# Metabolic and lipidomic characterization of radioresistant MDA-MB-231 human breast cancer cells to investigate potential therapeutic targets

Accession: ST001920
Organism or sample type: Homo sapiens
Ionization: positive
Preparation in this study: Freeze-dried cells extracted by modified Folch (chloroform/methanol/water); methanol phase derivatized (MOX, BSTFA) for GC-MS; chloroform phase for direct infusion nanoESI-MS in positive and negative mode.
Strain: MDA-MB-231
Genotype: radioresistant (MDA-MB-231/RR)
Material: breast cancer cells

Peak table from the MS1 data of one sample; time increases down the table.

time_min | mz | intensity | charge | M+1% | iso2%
1.70 | 614.6 | 2.2e4 | - | - | -
1.70 | 480.6 | 2.0e4 | - | - | -
1.70 | 639.5 | 2.0e4 | - | - | -
1.70 | 734.5 | 3.1e4 | - | - | -
1.70 | 730.5 | 2.3e4 | - | - | -
1.70 | 630.9 | 2.3e4 | - | - | -
1.70 | 628.2 | 2.1e4 | - | - | -
1.70 | 789.5 | 3.8e4 | - | - | -
1.70 | 799.2 | 2.4e4 | - | - | -
1.70 | 623.6 | 2.2e4 | - | - | -
1.70 | 671.4 | 2.0e4 | - | - | -
1.71 | 805.2 | 3.6e4 | - | - | -
1.71 | 775.0 | 3.4e4 | 1 | 70 | -
1.71 | 774.6 | 3.2e4 | 1 | 74 | -
1.71 | 591.1 | 2.5e4 | - | - | -
1.71 | 777.1 | 2.1e4 | - | - | -
1.71 | 585.0 | 3.7e4 | - | - | -
1.71 | 762.6 | 3.2e4 | - | - | -
1.71 | 769.4 | 2.5e4 | - | - | -
1.71 | 844.0 | 2.4e4 | - | - | -
1.71 | 679.9 | 2.1e4 | - | - | -
1.71 | 624.2 | 2.0e4 | - | - | -
1.71 | 817.0 | 3.9e4 | - | - | -
1.71 | 615.2 | 2.7e4 | - | - | -
1.71 | 720.0 | 3.5e4 | - | - | -
1.71 | 579.7 | 3.3e4 | - | - | -
1.71 | 626.2 | 3.1e4 | - | - | -
1.71 | 531.8 | 3.0e4 | - | - | -
1.71 | 626.9 | 2.7e4 | - | - | -
1.71 | 825.0 | 3.3e4 | - | - | -
1.71 | 768.4 | 2.8e4 | - | - | -
1.71 | 828.0 | 2.7e4 | - | - | -
1.71 | 846.1 | 2.5e4 | 1 | 55 | -
1.71 | 563.8 | 2.1e4 | - | - | -
1.71 | 1039.5 | 2.0e4 | 1 | 90 | -
1.72 | 508.7 | 3.3e4 | - | - | -
1.72 | 577.3 | 3.2e4 | - | - | -
1.72 | 831.9 | 3.1e4 | - | - | -
1.72 | 732.2 | 2.9e4 | - | - | -
1.72 | 1014.6 | 2.8e4 | - | - | -
